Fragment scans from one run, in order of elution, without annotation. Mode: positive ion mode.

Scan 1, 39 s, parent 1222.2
<pre>
	(543.0, 98)
	(561.9, 125)
	(691.4, 47)
	(891.1, 404)
	(990.2, 200)
	(1089.8, 1000)
	(1091.3, 344)
</pre>

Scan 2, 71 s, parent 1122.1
<pre>
	(666.2, 155)
	(778.1, 231)
	(877.9, 80)
	(889.9, 223)
	(970.2, 293)
	(990.1, 1000)
</pre>

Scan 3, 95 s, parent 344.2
<pre>
	(135.4, 22)
	(183.0, 34)
	(265.5, 255)
	(299.1, 45)
	(303.4, 111)
	(305.2, 49)
	(306.5, 266)
	(326.9, 1000)
</pre>

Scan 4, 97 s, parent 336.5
<pre>
	(99.1, 64)
	(165.3, 34)
	(181.3, 76)
	(183.3, 72)
	(194.9, 22)
	(219.9, 55)
	(221.0, 269)
	(251.1, 167)
	(256.7, 204)
	(257.8, 1000)
	(258.5, 848)
	(279.2, 55)
	(293.3, 112)
	(296.5, 242)
	(297.3, 358)
	(298.2, 685)
	(299.4, 725)
	(307.6, 149)
</pre>

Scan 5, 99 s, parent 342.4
<pre>
	(151.4, 1000)
	(262.5, 387)
	(304.3, 503)
	(325.1, 53)
</pre>

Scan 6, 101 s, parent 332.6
<pre>
	(178.7, 51)
	(254.8, 1000)
	(290.7, 38)
	(293.8, 121)
	(295.0, 967)
	(295.7, 549)
	(312.9, 22)
</pre>

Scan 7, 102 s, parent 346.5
<pre>
	(154.7, 64)
	(211.9, 66)
	(266.7, 232)
	(267.8, 1000)
	(268.7, 810)
	(283.0, 202)
	(308.6, 450)
	(309.5, 366)
	(315.0, 65)
	(317.9, 70)
	(346.5, 311)
</pre>

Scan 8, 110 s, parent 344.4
<pre>
	(264.5, 1000)
	(265.8, 47)
	(266.8, 226)
	(280.7, 533)
	(326.9, 406)
	(344.7, 180)
</pre>

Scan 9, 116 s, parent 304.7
<pre>
	(225.7, 413)
	(228.2, 39)
	(243.2, 72)
	(264.3, 297)
	(265.3, 174)
	(266.0, 1000)
</pre>

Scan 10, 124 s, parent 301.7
<pre>
	(223.8, 363)
	(263.8, 218)
	(264.5, 1000)
	(265.5, 31)
</pre>

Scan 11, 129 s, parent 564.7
<pre>
	(285.1, 432)
	(425.1, 653)
	(482.9, 105)
	(503.7, 459)
	(516.1, 47)
	(546.1, 1000)
	(547.1, 355)
</pre>

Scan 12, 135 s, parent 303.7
<pre>
	(223.8, 173)
	(225.1, 130)
	(225.8, 126)
	(242.3, 41)
	(263.9, 312)
	(264.5, 679)
	(265.5, 1000)
	(266.6, 626)
	(272.9, 79)
	(303.4, 183)
</pre>

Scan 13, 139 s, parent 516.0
<pre>
	(236.9, 84)
	(255.1, 346)
	(258.0, 145)
	(281.2, 130)
	(298.9, 46)
	(300.9, 436)
	(318.8, 485)
	(344.9, 587)
	(452.0, 1000)
	(497.8, 249)
	(510.4, 84)
</pre>

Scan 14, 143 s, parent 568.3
<pre>
	(195.2, 91)
	(504.7, 1000)
	(544.3, 530)
</pre>

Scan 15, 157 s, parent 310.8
<pre>
	(278.9, 436)
	(289.4, 171)
	(307.4, 56)
	(310.6, 1000)
</pre>

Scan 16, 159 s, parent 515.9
<pre>
	(154.2, 61)
	(197.7, 80)
	(207.0, 27)
	(208.7, 25)
	(218.9, 53)
	(237.2, 118)
	(243.1, 41)
	(245.9, 43)
	(253.0, 24)
	(255.0, 60)
	(281.0, 22)
	(301.0, 439)
	(318.9, 917)
	(344.8, 487)
	(450.1, 56)
	(452.1, 1000)
	(485.9, 42)
	(498.1, 43)
</pre>

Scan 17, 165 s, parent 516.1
<pre>
	(154.0, 26)
	(165.8, 32)
	(179.9, 20)
	(197.7, 54)
	(237.0, 48)
	(254.0, 30)
	(255.0, 38)
	(275.3, 40)
	(281.0, 25)
	(300.9, 533)
	(318.9, 968)
	(344.9, 507)
	(452.0, 1000)
	(486.1, 28)
	(498.1, 146)
</pre>

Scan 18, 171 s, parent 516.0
<pre>
	(154.1, 35)
	(197.8, 90)
	(208.1, 49)
	(236.9, 83)
	(253.0, 29)
	(254.9, 112)
	(256.4, 27)
	(280.9, 25)
	(300.9, 509)
	(318.8, 689)
	(345.0, 968)
	(347.0, 24)
	(447.8, 57)
	(452.1, 1000)
	(498.3, 127)
</pre>

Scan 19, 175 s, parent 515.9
<pre>
	(154.3, 28)
	(182.2, 33)
	(197.8, 55)
	(220.0, 34)
	(236.6, 40)
	(237.2, 55)
	(253.0, 38)
	(255.2, 286)
	(265.1, 196)
	(280.7, 35)
	(284.1, 49)
	(292.6, 156)
	(300.7, 508)
	(311.9, 37)
	(318.9, 934)
	(344.9, 1000)
	(424.7, 116)
	(450.9, 73)
	(452.0, 946)
	(472.8, 54)
	(481.2, 38)
	(497.9, 217)
</pre>

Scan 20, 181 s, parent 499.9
<pre>
	(167.9, 36)
	(198.0, 32)
	(221.0, 44)
	(238.9, 36)
	(267.2, 54)
	(285.1, 252)
	(303.0, 1000)
	(344.9, 448)
</pre>

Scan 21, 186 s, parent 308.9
<pre>
	(235.5, 63)
	(273.3, 307)
	(288.5, 1000)
	(290.5, 334)
	(295.6, 208)
</pre>

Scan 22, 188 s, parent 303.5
<pre>
	(183.7, 318)
	(223.7, 80)
	(224.8, 401)
	(262.8, 308)
	(264.4, 411)
	(265.4, 1000)
	(266.6, 968)
</pre>

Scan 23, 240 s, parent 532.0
<pre>
	(153.9, 125)
	(172.0, 21)
	(181.9, 112)
	(197.9, 40)
	(316.8, 244)
	(317.5, 23)
	(334.3, 82)
	(334.9, 1000)
	(360.8, 180)
	(514.0, 230)
</pre>

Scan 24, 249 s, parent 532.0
<pre>
	(153.5, 69)
	(182.0, 282)
	(198.2, 56)
	(316.8, 142)
	(334.9, 1000)
	(360.3, 375)
	(361.0, 38)
	(377.6, 64)
	(514.0, 79)
</pre>

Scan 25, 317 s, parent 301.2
<pre>
	(223.6, 209)
	(262.9, 307)
	(264.3, 1000)
</pre>

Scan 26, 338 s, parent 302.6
<pre>
	(223.8, 174)
	(242.5, 96)
	(263.3, 114)
	(264.4, 1000)
	(265.5, 183)
	(302.3, 43)
</pre>

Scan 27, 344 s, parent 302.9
<pre>
	(216.0, 46)
	(223.6, 205)
	(262.6, 172)
	(263.8, 33)
	(264.5, 1000)
	(302.7, 110)
</pre>

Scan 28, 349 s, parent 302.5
<pre>
	(70.9, 32)
	(146.0, 82)
	(223.9, 176)
	(239.4, 40)
	(263.1, 136)
	(264.5, 1000)
</pre>

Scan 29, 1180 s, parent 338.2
<pre>
	(114.3, 118)
	(123.0, 41)
	(134.8, 27)
	(141.9, 32)
	(149.0, 178)
	(195.3, 58)
	(225.8, 115)
	(233.0, 116)
	(236.9, 24)
	(240.3, 66)
	(247.1, 30)
	(296.2, 41)
	(303.2, 703)
	(321.1, 1000)
</pre>

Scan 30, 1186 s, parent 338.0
<pre>
	(136.7, 53)
	(148.9, 145)
	(184.0, 216)
	(212.3, 98)
	(254.8, 161)
	(303.0, 169)
	(320.9, 1000)
</pre>

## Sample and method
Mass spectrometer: LCQ Classic
Preparation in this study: Cyanobacterial extracts fractionated into nine fractions by polarity; LC-MS/MS on an LCQ Classic.
Material: carmaphycin A
Run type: standard
Study: Molecular networking as a dereplication strategy-Figure 3
